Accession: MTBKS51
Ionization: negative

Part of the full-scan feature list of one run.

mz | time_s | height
160.894 | 1152 | 1.1e1
218.865 | 1152 | 9.1e0
127.866 | 1152 | 6.1e0
163.929 | 1153 | 3.0e0
103.921 | 1153 | 9.1e0
136.903 | 1154 | 7.1e0
151.918 | 1154 | 3.0e0
537.689 | 1155 | 4.1e0
190.925 | 1156 | 1.5e1
102.951 | 1157 | 2.6e1
145.891 | 1158 | 2.0e0
158.899 | 1158 | 6.1e0
270.868 | 1159 | 4.1e0
429.812 | 1159 | 3.0e0
134.868 | 1159 | 9.1e0
173.871 | 1160 | 1.6e1
206.979 | 1160 | 1.5e1
275.020 | 1160 | 4.1e0
118.994 | 1160 | 7.1e0
100.936 | 1161 | 3.0e0
116.928 | 1161 | 1.7e1
105.938 | 1161 | 6.1e0
162.981 | 1162 | 1.1e1
165.902 | 1162 | 5.1e0
161.856 | 1162 | 3.0e0
229.018 | 1163 | 8.1e0
180.969 | 1163 | 3.0e0
174.874 | 1163 | 7.9e0
115.919 | 1163 | 5.1e0
233.899 | 1163 | 2.0e0
134.988 | 1165 | 1.5e1
105.932 | 1165 | 5.1e0
190.875 | 1165 | 2.0e0
117.940 | 1165 | 5.1e0
173.868 | 1166 | 1.4e1
142.939 | 1167 | 3.0e0
218.861 | 1168 | 6.1e0
